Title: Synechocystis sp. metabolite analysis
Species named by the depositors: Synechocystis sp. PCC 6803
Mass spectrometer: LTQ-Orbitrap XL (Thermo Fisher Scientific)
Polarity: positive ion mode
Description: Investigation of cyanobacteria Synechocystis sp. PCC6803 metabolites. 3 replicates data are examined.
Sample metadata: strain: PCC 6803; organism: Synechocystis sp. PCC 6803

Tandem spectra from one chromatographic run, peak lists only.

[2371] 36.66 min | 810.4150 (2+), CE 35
1222.6169(103)
1221.6132(146)
1165.5953(188)
1164.5908(321)
1066.5258(76)
1065.5228(134)
994.4868(69)
793.3926(67)
788.4055(115)
787.9041(155)
737.3845(245)
736.8825(698)
736.3820(999)
723.3870(57)
722.8865(126)
722.3842(165)
680.8418(185)
680.3416(516)
679.8398(681)
666.8453(67)
666.3434(168)
665.8423(221)

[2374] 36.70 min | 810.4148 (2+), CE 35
1222.6183(113)
1221.6129(168)
1166.5988(68)
1165.5958(211)
1164.5916(330)
1066.5264(85)
1065.5229(138)
994.4891(74)
793.3936(67)
788.4066(114)
787.9049(152)
737.3848(242)
736.8829(704)
736.3823(999)
722.8865(140)
722.3845(176)
680.8425(196)
680.3417(542)
679.8400(735)
666.8453(80)
666.3431(176)
665.8424(227)

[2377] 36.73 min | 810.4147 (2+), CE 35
1222.6178(245)
1221.6129(368)
1166.5992(130)
1165.5956(389)
1164.5912(596)
1066.5258(149)
1065.5234(252)
994.4868(128)
787.9049(111)
737.8862(124)
737.3843(380)
736.8826(789)
736.3821(980)
722.8862(218)
722.3846(254)
681.3447(99)
680.8419(320)
680.3416(809)
679.8399(999)
666.8453(122)
666.3436(313)
665.8423(434)

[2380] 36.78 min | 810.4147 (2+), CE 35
1222.6177(176)
1221.6133(275)
1166.5994(102)
1165.5958(306)
1164.5916(473)
1066.5261(115)
1065.5232(205)
994.4867(102)
788.4066(109)
787.9048(128)
737.8868(91)
737.3846(347)
736.8826(786)
736.3821(999)
722.8862(182)
722.3844(225)
680.8421(267)
680.3416(697)
679.8399(870)
666.8453(101)
666.3434(263)
665.8422(342)

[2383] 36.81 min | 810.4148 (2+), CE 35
1222.6200(218)
1221.6157(330)
1166.6018(125)
1165.5980(354)
1164.5938(549)
1066.5286(141)
1065.5254(242)
994.4890(120)
788.4078(105)
787.9070(117)
737.8879(112)
737.3859(386)
736.8842(840)
736.3837(999)
722.8879(202)
722.3862(259)
680.8434(310)
680.3430(787)
679.8413(983)
666.8470(123)
666.3451(311)
665.8437(402)

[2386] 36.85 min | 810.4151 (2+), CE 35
1222.6178(118)
1221.6127(157)
1166.5995(66)
1165.5959(212)
1164.5914(344)
1066.5262(82)
1065.5236(143)
994.4872(72)
793.3942(70)
788.4065(105)
787.9048(157)
737.3846(236)
736.8826(671)
736.3821(999)
722.8859(132)
722.3842(175)
680.8419(201)
680.3416(548)
679.8399(730)
666.8455(80)
666.3434(195)
665.8420(225)

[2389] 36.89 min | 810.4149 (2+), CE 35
1222.6187(105)
1221.6147(148)
1166.6008(59)
1165.5967(202)
1164.5922(317)
1066.5259(78)
1065.5242(134)
994.4879(71)
793.3948(74)
788.4062(107)
787.9055(153)
737.3853(248)
736.8832(717)
736.3827(999)
722.8865(140)
722.3850(165)
680.8427(186)
680.3420(535)
679.8404(690)
666.8453(71)
666.3439(179)
665.8428(218)

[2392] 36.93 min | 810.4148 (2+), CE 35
1222.6171(87)
1221.6124(136)
1166.5992(49)
1165.5961(173)
1164.5909(308)
1066.5243(69)
1065.5233(126)
994.4862(62)
793.3931(67)
788.4060(113)
787.9045(147)
737.3842(259)
736.8825(695)
736.3818(999)
722.8863(127)
722.3839(159)
680.8422(168)
680.3412(493)
679.8395(672)
666.8457(55)
666.3434(150)
665.8422(210)

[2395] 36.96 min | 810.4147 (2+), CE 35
1222.6163(106)
1221.6136(148)
1166.5979(58)
1165.5957(207)
1164.5914(328)
1066.5258(76)
1065.5228(139)
994.4861(71)
793.3926(64)
788.4059(108)
787.9051(153)
737.3847(249)
736.8825(713)
736.3820(999)
722.8857(139)
722.3842(169)
680.8420(187)
680.3416(533)
679.8397(693)
666.8453(69)
666.3438(171)
665.8420(221)

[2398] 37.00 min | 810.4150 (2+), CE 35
1222.6187(101)
1221.6130(145)
1166.5985(62)
1165.5958(189)
1164.5914(322)
1066.5255(76)
1065.5237(131)
994.4856(68)
793.3937(71)
788.4062(115)
787.9044(165)
737.3848(250)
736.8828(690)
736.3821(999)
722.8864(130)
722.3847(174)
680.8422(178)
680.3416(535)
679.8399(679)
666.8454(67)
666.3434(168)
665.8424(216)

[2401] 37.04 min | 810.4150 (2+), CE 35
1222.6172(146)
1221.6127(189)
1166.5986(80)
1165.5957(240)
1164.5914(378)
1066.5253(93)
1065.5227(158)
994.4870(81)
793.3928(66)
788.4062(111)
787.9049(154)
737.3845(271)
736.8826(738)
736.3820(999)
722.8861(146)
722.3843(180)
680.8420(220)
680.3416(600)
679.8398(756)
666.8458(83)
666.3435(210)
665.8422(268)

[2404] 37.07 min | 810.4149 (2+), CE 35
1222.6179(115)
1221.6146(150)
1166.5995(69)
1165.5975(215)
1164.5928(331)
1066.5265(82)
1065.5247(135)
994.4874(74)
793.3938(66)
788.4077(110)
787.9063(165)
737.3856(238)
736.8835(689)
736.3830(999)
722.8868(139)
722.3850(172)
680.8430(184)
680.3425(556)
679.8407(700)
666.8466(71)
666.3445(191)
665.8429(229)

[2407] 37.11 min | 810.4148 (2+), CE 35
1222.6177(213)
1221.6130(338)
1166.5995(123)
1165.5955(352)
1164.5913(550)
1066.5256(133)
1065.5233(230)
994.4867(116)
788.4066(105)
787.9053(121)
737.8864(111)
737.3843(381)
736.8826(830)
736.3821(999)
722.8864(202)
722.3845(239)
680.8420(297)
680.3416(787)
679.8399(962)
666.8456(111)
666.3437(303)
665.8422(398)

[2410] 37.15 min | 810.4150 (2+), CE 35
1222.6184(207)
1221.6141(302)
1166.6005(117)
1165.5968(331)
1164.5919(506)
1066.5269(123)
1065.5239(219)
994.4871(113)
788.4070(114)
787.9050(124)
737.8867(109)
737.3849(356)
736.8831(802)
736.3827(999)
722.8869(181)
722.3851(224)
680.8423(276)
680.3420(732)
679.8404(923)
666.8458(110)
666.3441(279)
665.8427(389)

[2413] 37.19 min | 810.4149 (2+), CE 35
1222.6162(104)
1221.6129(142)
1166.5967(57)
1165.5955(182)
1164.5911(307)
1066.5261(71)
1065.5231(131)
994.4866(69)
793.3932(74)
788.4066(115)
787.9042(152)
737.3848(243)
736.8824(724)
736.3818(999)
722.8860(122)
722.3839(162)
680.8418(184)
680.3414(520)
679.8397(677)
666.8452(57)
666.3433(161)
665.8418(194)

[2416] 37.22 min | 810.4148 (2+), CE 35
1222.6184(232)
1221.6136(351)
1166.6002(131)
1165.5963(367)
1164.5920(575)
1066.5269(141)
1065.5239(246)
994.4874(123)
788.4062(99)
787.9056(113)
737.8868(114)
737.3848(389)
736.8830(831)
736.3826(980)
722.8865(203)
722.3847(245)
680.8424(316)
680.3420(800)
679.8403(999)
666.8461(118)
666.3441(307)
665.8427(415)

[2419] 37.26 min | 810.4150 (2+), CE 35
1223.6188(131)
1222.6179(354)
1221.6133(539)
1166.5997(171)
1165.5957(468)
1164.5912(749)
1066.5267(185)
1065.5237(325)
994.4871(156)
737.3845(267)
736.8830(580)
736.3824(759)
723.3882(95)
722.8868(202)
722.3851(257)
681.3444(104)
680.8420(319)
680.3417(800)
679.8401(999)
666.8458(161)
666.3441(395)
665.8427(511)

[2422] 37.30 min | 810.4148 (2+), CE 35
1223.6176(93)
1222.6171(260)
1221.6124(398)
1166.5981(136)
1165.5950(400)
1164.5905(611)
1066.5249(146)
1065.5223(255)
994.4861(132)
737.8862(100)
737.3839(344)
736.8820(748)
736.3817(899)
722.8858(207)
722.3840(251)
681.3439(99)
680.8414(323)
680.3411(813)
679.8395(999)
666.8451(133)
666.3432(340)
665.8419(447)

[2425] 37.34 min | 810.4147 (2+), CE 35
1222.6174(204)
1221.6130(319)
1166.5980(122)
1165.5952(344)
1164.5911(528)
1066.5251(141)
1065.5229(217)
994.4869(117)
788.4060(103)
787.9041(124)
737.8860(113)
737.3843(383)
736.8823(820)
736.3820(999)
722.8860(198)
722.3845(222)
680.8420(291)
680.3414(768)
679.8397(969)
666.8455(110)
666.3433(292)
665.8420(385)

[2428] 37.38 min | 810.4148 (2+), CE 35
1222.6172(198)
1221.6127(312)
1166.5983(117)
1165.5950(342)
1164.5908(536)
1066.5254(135)
1065.5228(225)
994.4861(108)
788.4059(108)
787.9049(127)
737.8857(111)
737.3841(375)
736.8824(829)
736.3819(999)
722.8861(186)
722.3842(239)
680.8417(288)
680.3412(754)
679.8397(928)
666.8453(108)
666.3432(288)
665.8421(374)

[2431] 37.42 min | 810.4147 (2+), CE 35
1222.6169(110)
1221.6123(155)
1166.5964(69)
1165.5952(202)
1164.5908(329)
1066.5242(69)
1065.5226(139)
994.4850(72)
793.3937(66)
788.4061(109)
787.9044(152)
737.3844(246)
736.8823(679)
736.3818(999)
722.8860(129)
722.3839(179)
680.8417(193)
680.3414(536)
679.8396(702)
666.8451(76)
666.3431(192)
665.8421(230)

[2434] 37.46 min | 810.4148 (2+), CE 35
1222.6168(237)
1221.6123(354)
1166.5978(127)
1165.5950(362)
1164.5906(560)
1066.5258(141)
1065.5228(235)
994.4858(121)
787.9050(105)
737.8861(107)
737.3840(371)
736.8822(789)
736.3818(934)
722.8860(207)
722.3843(243)
681.3437(94)
680.8416(310)
680.3412(766)
679.8395(999)
666.8451(120)
666.3432(324)
665.8420(412)

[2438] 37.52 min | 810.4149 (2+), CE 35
1222.6179(110)
1221.6144(151)
1166.5983(62)
1165.5962(199)
1164.5920(324)
1066.5258(82)
1065.5236(137)
994.4886(71)
793.3931(65)
788.4069(115)
787.9053(158)
737.3846(250)
736.8831(703)
736.3824(999)
722.8863(142)
722.3847(175)
680.8423(178)
680.3420(530)
679.8401(702)
666.8463(74)
666.3437(184)
665.8425(223)

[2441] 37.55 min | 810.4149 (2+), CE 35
1222.6176(229)
1221.6132(348)
1166.5996(129)
1165.5958(352)
1164.5913(565)
1066.5259(144)
1065.5234(243)
994.4868(120)
788.4065(103)
787.9049(126)
737.8860(116)
737.3843(400)
736.8826(848)
736.3821(999)
722.8865(190)
722.3845(253)
680.8420(303)
680.3416(780)
679.8399(988)
666.8456(112)
666.3434(312)
665.8422(436)

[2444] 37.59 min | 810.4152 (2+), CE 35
1222.6178(164)
1221.6134(226)
1166.5994(92)
1165.5958(257)
1164.5913(406)
1066.5258(100)
1065.5233(177)
994.4873(90)
788.4068(112)
787.9051(149)
737.3847(312)
736.8826(782)
736.3822(999)
722.8868(160)
722.3846(194)
681.3445(71)
680.8423(235)
680.3416(645)
679.8399(832)
666.8453(94)
666.3436(237)
665.8422(306)

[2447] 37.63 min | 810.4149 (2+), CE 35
1222.6183(118)
1221.6141(166)
1166.5992(70)
1165.5964(214)
1164.5919(339)
1066.5260(85)
1065.5244(152)
994.4872(75)
793.3936(69)
788.4071(110)
787.9051(161)
737.3850(236)
736.8832(704)
736.3827(999)
722.8869(141)
722.3849(170)
680.8425(191)
680.3421(549)
679.8404(734)
666.8460(74)
666.3440(201)
665.8429(234)

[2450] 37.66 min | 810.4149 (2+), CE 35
1222.6176(199)
1221.6130(298)
1166.5999(109)
1165.5956(330)
1164.5913(506)
1066.5259(126)
1065.5232(218)
994.4872(108)
788.4062(105)
787.9052(132)
737.8866(101)
737.3843(360)
736.8826(826)
736.3822(999)
722.8864(174)
722.3843(226)
680.8419(280)
680.3416(728)
679.8400(914)
666.8450(111)
666.3435(277)
665.8423(370)

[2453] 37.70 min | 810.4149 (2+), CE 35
1222.6191(165)
1221.6144(241)
1166.5990(102)
1165.5969(273)
1164.5927(432)
1066.5271(106)
1065.5245(176)
994.4877(93)
788.4070(106)
787.9056(137)
737.8876(85)
737.3854(323)
736.8835(751)
736.3830(999)
722.8873(167)
722.3854(198)
680.8429(245)
680.3423(647)
679.8406(844)
666.8459(92)
666.3444(236)
665.8432(314)

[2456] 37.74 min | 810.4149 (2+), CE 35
1222.6176(173)
1221.6135(250)
1166.5988(102)
1165.5958(281)
1164.5916(446)
1066.5259(111)
1065.5231(191)
994.4871(90)
788.4064(105)
787.9049(147)
737.8863(78)
737.3846(330)
736.8826(772)
736.3823(999)
722.8861(169)
722.3845(224)
680.8422(236)
680.3416(640)
679.8400(845)
666.8459(94)
666.3438(250)
665.8423(314)

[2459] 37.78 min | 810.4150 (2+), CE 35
1222.6158(92)
1221.6125(133)
1165.5958(184)
1164.5914(297)
1066.5234(64)
1065.5227(133)
994.4871(68)
793.3915(77)
788.4054(116)
787.9052(150)
737.3845(250)
736.8825(693)
736.3820(999)
723.3877(51)
722.8862(119)
722.3845(158)
680.8417(162)
680.3415(510)
679.8396(655)
666.8450(54)
666.3435(151)
665.8418(204)

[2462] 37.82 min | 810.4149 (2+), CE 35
1222.6190(98)
1221.6139(154)
1165.5964(193)
1164.5919(322)
1066.5267(74)
1065.5234(135)
994.4877(70)
793.3938(68)
788.4065(114)
787.9053(157)
737.3852(263)
736.8831(669)
736.3825(999)
723.3873(56)
722.8863(131)
722.3847(168)
680.8425(182)
680.3419(525)
679.8401(692)
666.8457(61)
666.3434(176)
665.8426(215)

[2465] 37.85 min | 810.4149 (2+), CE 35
1222.6176(154)
1221.6127(214)
1166.5980(88)
1165.5958(254)
1164.5914(405)
1066.5255(97)
1065.5229(170)
994.4871(89)
788.4065(116)
787.9052(150)
737.8866(70)
737.3846(303)
736.8826(733)
736.3821(999)
722.8862(152)
722.3843(209)
680.8420(225)
680.3416(613)
679.8399(815)
666.8455(92)
666.3436(215)
665.8422(294)

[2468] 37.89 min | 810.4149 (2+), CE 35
1222.6178(134)
1221.6132(167)
1166.6006(78)
1165.5966(230)
1164.5920(357)
1066.5261(85)
1065.5231(149)
994.4869(72)
793.3935(74)
788.4063(102)
787.9049(153)
737.3848(259)
736.8829(688)
736.3824(999)
722.8865(150)
722.3845(179)
680.8423(212)
680.3419(580)
679.8401(773)
666.8458(86)
666.3437(203)
665.8426(246)

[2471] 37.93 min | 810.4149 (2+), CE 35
1223.6190(106)
1222.6179(298)
1221.6135(440)
1166.5995(150)
1165.5959(419)
1164.5916(643)
1066.5259(159)
1065.5237(279)
994.4871(135)
737.8868(104)
737.3847(310)
736.8830(645)
736.3824(788)
722.8868(211)
722.3851(250)
681.3445(106)
680.8421(309)
680.3418(786)
679.8402(999)
666.8459(136)
666.3441(348)
665.8426(480)

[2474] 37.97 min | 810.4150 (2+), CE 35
1222.6173(101)
1221.6125(140)
1165.5957(210)
1164.5911(325)
1066.5264(72)
1065.5226(135)
994.4874(67)
793.3931(77)
788.4063(121)
787.9048(163)
737.3847(256)
736.8826(709)
736.3819(999)
727.8729(56)
722.8861(139)
722.3843(165)
680.8419(194)
680.3413(527)
679.8397(729)
666.8444(60)
666.3431(171)
665.8420(222)

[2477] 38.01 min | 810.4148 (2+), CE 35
1222.6174(211)
1221.6135(317)
1166.5996(117)
1165.5957(334)
1164.5912(521)
1066.5254(125)
1065.5229(213)
994.4861(112)
788.4066(101)
787.9052(134)
737.8867(107)
737.3844(366)
736.8826(831)
736.3821(999)
722.8864(200)
722.3845(215)
680.8420(282)
680.3416(739)
679.8399(951)
666.8458(101)
666.3436(277)
665.8423(372)

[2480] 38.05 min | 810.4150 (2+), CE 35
1222.6177(103)
1221.6121(143)
1166.5986(60)
1165.5950(199)
1164.5912(325)
1066.5248(71)
1065.5227(138)
994.4871(71)
793.3929(75)
788.4061(122)
787.9044(160)
737.3846(259)
736.8825(720)
736.3819(999)
722.8857(135)
722.3838(172)
680.8419(181)
680.3414(502)
679.8398(706)
666.8458(69)
666.3433(165)
665.8420(234)

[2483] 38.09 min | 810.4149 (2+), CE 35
1222.6187(130)
1221.6147(183)
1166.6007(82)
1165.5968(237)
1164.5927(359)
1066.5269(92)
1065.5249(152)
994.4878(84)
793.3939(69)
788.4070(112)
787.9056(153)
737.3854(260)
736.8834(691)
736.3829(999)
722.8873(153)
722.3850(179)
680.8429(209)
680.3423(591)
679.8407(771)
666.8467(90)
666.3441(200)
665.8430(260)

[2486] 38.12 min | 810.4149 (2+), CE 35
1222.6173(182)
1221.6129(277)
1166.5992(107)
1165.5957(306)
1164.5914(470)
1066.5262(123)
1065.5236(200)
994.4868(107)
788.4066(120)
787.9048(157)
737.8870(82)
737.3845(368)
736.8827(817)
736.3822(999)
722.8866(187)
722.3847(222)
680.8421(268)
680.3417(697)
679.8400(872)
666.8459(102)
666.3436(247)
665.8423(349)

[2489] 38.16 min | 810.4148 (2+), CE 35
1222.6158(87)
1221.6128(135)
1166.5992(50)
1165.5947(183)
1164.5913(303)
1066.5255(64)
1065.5242(123)
994.4848(66)
793.3940(63)
788.9086(51)
788.4056(110)
787.9039(147)
737.3843(268)
736.8824(720)
736.3819(999)
722.8848(124)
722.3838(167)
680.8422(152)
680.3413(489)
679.8396(644)
666.3429(151)
665.8420(204)

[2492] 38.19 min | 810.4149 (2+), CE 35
1223.6191(106)
1222.6182(284)
1221.6135(443)
1166.6003(153)
1165.5958(430)
1164.5916(648)
1066.5265(161)
1065.5238(280)
994.4872(135)
737.8864(103)
737.3847(304)
736.8829(655)
736.3825(808)
722.8867(197)
722.3850(255)
681.3442(109)
680.8421(329)
680.3419(800)
679.8402(999)
666.8458(150)
666.3438(355)
665.8427(479)

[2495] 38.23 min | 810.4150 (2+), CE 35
1222.6202(165)
1221.6152(242)
1166.5992(99)
1165.5977(273)
1164.5933(437)
1066.5280(109)
1065.5249(177)
994.4881(92)
788.4078(123)
787.9062(147)
737.8873(78)
737.3858(325)
736.8837(784)
736.3834(999)
722.8875(175)
722.3858(207)
680.8430(239)
680.3428(661)
679.8411(879)
666.8466(88)
666.3446(242)
665.8433(318)

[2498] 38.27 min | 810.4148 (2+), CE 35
1222.6180(113)
1221.6136(142)
1166.5969(58)
1165.5958(200)
1164.5916(320)
1066.5260(77)
1065.5227(132)
994.4868(74)
793.3934(73)
788.4058(111)
787.9046(164)
737.3848(260)
736.8826(707)
736.3822(999)
722.8862(148)
722.3844(159)
680.8421(180)
680.3415(525)
679.8400(690)
666.8459(63)
666.3438(167)
665.8423(210)

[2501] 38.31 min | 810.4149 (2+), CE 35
1222.6172(121)
1221.6135(165)
1166.5995(68)
1165.5963(203)
1164.5918(338)
1066.5259(87)
1065.5233(140)
994.4866(77)
793.3940(64)
788.4059(108)
787.9050(155)
737.3849(230)
736.8829(678)
736.3823(999)
722.8864(146)
722.3844(172)
680.8423(195)
680.3419(546)
679.8402(717)
666.8463(83)
666.3436(196)
665.8424(246)

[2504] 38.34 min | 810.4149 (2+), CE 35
1222.6182(143)
1221.6134(190)
1166.5991(82)
1165.5961(247)
1164.5916(382)
1066.5259(95)
1065.5236(164)
994.4874(87)
793.3938(69)
788.4064(110)
787.9050(152)
737.3848(256)
736.8828(722)
736.3824(999)
722.8864(140)
722.3848(189)
680.8423(210)
680.3419(599)
679.8400(769)
666.8457(94)
666.3438(219)
665.8426(270)

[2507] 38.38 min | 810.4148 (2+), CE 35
1222.6193(243)
1221.6149(367)
1166.6007(133)
1165.5974(380)
1164.5931(574)
1066.5276(150)
1065.5249(252)
994.4883(128)
787.9061(114)
737.8873(114)
737.3855(376)
736.8837(818)
736.3834(976)
723.3891(93)
722.8875(209)
722.3857(249)
680.8430(327)
680.3427(842)
679.8410(999)
666.8465(129)
666.3447(321)
665.8433(442)

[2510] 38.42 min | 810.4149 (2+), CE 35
1222.6176(189)
1221.6129(278)
1166.5989(112)
1165.5952(312)
1164.5912(473)
1066.5260(119)
1065.5233(206)
994.4865(104)
788.4062(111)
787.9049(136)
737.8865(93)
737.3842(364)
736.8825(833)
736.3820(999)
722.8865(180)
722.3840(224)
680.8419(265)
680.3414(705)
679.8398(901)
666.8454(104)
666.3435(280)
665.8422(350)

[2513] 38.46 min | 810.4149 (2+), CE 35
1222.6180(144)
1221.6134(186)
1166.5986(80)
1165.5958(239)
1164.5920(374)
1066.5258(87)
1065.5231(159)
994.4871(82)
793.3938(66)
788.4067(107)
787.9048(150)
737.3849(272)
736.8828(734)
736.3824(999)
722.8866(153)
722.3846(175)
680.8422(207)
680.3417(591)
679.8400(772)
666.8456(78)
666.3437(210)
665.8424(266)

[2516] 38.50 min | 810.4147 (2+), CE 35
1222.6176(110)
1221.6132(157)
1166.5985(65)
1165.5952(202)
1164.5913(331)
1066.5248(82)
1065.5225(141)
994.4866(75)
793.3925(73)
788.4067(102)
787.9045(155)
737.3846(231)
736.8824(708)
736.3820(999)
722.8862(133)
722.3842(168)
680.8417(193)
680.3415(540)
679.8397(695)
666.8458(76)
666.3436(181)
665.8421(229)

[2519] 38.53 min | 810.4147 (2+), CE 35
1222.6191(225)
1221.6149(360)
1166.6006(131)
1165.5974(369)
1164.5929(571)
1066.5271(141)
1065.5250(244)
994.4883(123)
787.9061(108)
737.8874(115)
737.3855(390)
736.8837(817)
736.3832(949)
722.8876(201)
722.3856(235)
681.3452(99)
680.8430(316)
680.3426(798)
679.8409(999)
666.8466(123)
666.3445(325)
665.8432(428)

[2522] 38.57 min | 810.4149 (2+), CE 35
1222.6174(189)
1221.6136(266)
1166.5992(105)
1165.5962(305)
1164.5918(477)
1066.5261(120)
1065.5233(195)
994.4873(103)
788.4071(112)
787.9052(135)
737.8866(99)
737.3848(351)
736.8829(785)
736.3824(999)
722.8867(168)
722.3848(216)
680.8423(251)
680.3419(709)
679.8402(888)
666.8458(107)
666.3438(265)
665.8425(357)

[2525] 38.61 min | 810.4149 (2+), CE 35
1222.6179(115)
1221.6132(155)
1166.5994(71)
1165.5967(213)
1164.5918(340)
1066.5270(82)
1065.5232(142)
994.4862(72)
793.3929(72)
788.4063(106)
787.9050(160)
737.3849(244)
736.8829(684)
736.3824(999)
722.8862(132)
722.3839(179)
680.8423(205)
680.3418(555)
679.8401(723)
666.8458(76)
666.3435(189)
665.8423(228)

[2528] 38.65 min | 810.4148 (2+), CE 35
1222.6168(85)
1221.6123(127)
1165.5956(175)
1164.5907(284)
1066.5259(61)
1065.5220(124)
994.4868(53)
793.3929(63)
788.9053(53)
788.4053(117)
787.9034(157)
737.3848(246)
736.8824(650)
736.3819(999)
722.8864(121)
722.3840(149)
680.8417(187)
680.3412(489)
679.8397(660)
666.8459(55)
666.3433(156)
665.8419(205)

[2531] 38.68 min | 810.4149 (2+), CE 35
1222.6177(113)
1221.6129(150)
1166.5978(63)
1165.5950(203)
1164.5908(324)
1066.5237(74)
1065.5229(132)
994.4873(69)
793.3938(72)
788.4060(115)
787.9044(156)
737.3846(258)
736.8825(709)
736.3819(999)
722.8859(135)
722.3843(178)
680.8421(186)
680.3414(530)
679.8397(713)
666.8452(65)
666.3431(168)
665.8419(225)

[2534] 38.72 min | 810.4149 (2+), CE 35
1222.6183(161)
1221.6135(236)
1166.5999(88)
1165.5961(266)
1164.5917(416)
1066.5261(104)
1065.5240(168)
994.4871(90)
788.4064(112)
787.9051(145)
737.8863(72)
737.3849(312)
736.8829(738)
736.3824(999)
722.8865(164)
722.3847(206)
680.8423(233)
680.3419(623)
679.8402(837)
666.8461(102)
666.3438(238)
665.8426(305)

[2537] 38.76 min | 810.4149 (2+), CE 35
1222.6169(132)
1221.6123(186)
1166.5981(79)
1165.5953(232)
1164.5911(360)
1066.5251(95)
1065.5232(151)
994.4862(81)
793.3931(60)
788.4057(106)
787.9050(153)
737.3845(255)
736.8824(698)
736.3820(999)
722.8857(146)
722.3843(190)
680.8420(201)
680.3414(585)
679.8397(767)
666.8452(80)
666.3433(204)
665.8420(252)

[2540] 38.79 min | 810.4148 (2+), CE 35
1222.6182(196)
1221.6133(300)
1166.5995(104)
1165.5958(320)
1164.5916(499)
1066.5260(118)
1065.5233(216)
994.4872(113)
788.4064(116)
787.9048(133)
737.8862(104)
737.3847(364)
736.8827(825)
736.3823(999)
722.8861(190)
722.3843(222)
680.8420(261)
680.3417(731)
679.8401(909)
666.8455(105)
666.3435(265)
665.8422(362)

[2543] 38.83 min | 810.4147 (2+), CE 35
1222.6179(176)
1221.6139(273)
1166.5999(107)
1165.5959(305)
1164.5919(467)
1066.5259(121)
1065.5236(203)
994.4869(105)
788.4064(110)
787.9053(150)
737.8867(89)
737.3848(361)
736.8829(806)
736.3825(999)
722.8866(178)
722.3848(212)
680.8422(257)
680.3419(716)
679.8402(892)
666.8459(101)
666.3438(268)
665.8427(352)

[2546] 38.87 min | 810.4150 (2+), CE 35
1222.6173(107)
1221.6128(150)
1166.5986(63)
1165.5956(199)
1164.5909(320)
1066.5260(82)
1065.5228(138)
994.4857(71)
793.3936(64)
788.4058(109)
787.9048(156)
737.3846(248)
736.8825(688)
736.3820(999)
722.8861(146)
722.3842(168)
680.8423(183)
680.3414(537)
679.8397(717)
666.8447(62)
666.3431(168)
665.8422(228)

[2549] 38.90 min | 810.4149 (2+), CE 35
1223.6178(108)
1222.6167(291)
1221.6124(455)
1166.5988(150)
1165.5950(423)
1164.5906(653)
1066.5256(169)
1065.5226(284)
994.4860(138)
737.8862(101)
737.3840(300)
736.8824(670)
736.3819(818)
722.8861(213)
722.3844(248)
681.3441(104)
680.8416(324)
680.3413(836)
679.8395(999)
666.8455(141)
666.3434(358)
665.8421(486)
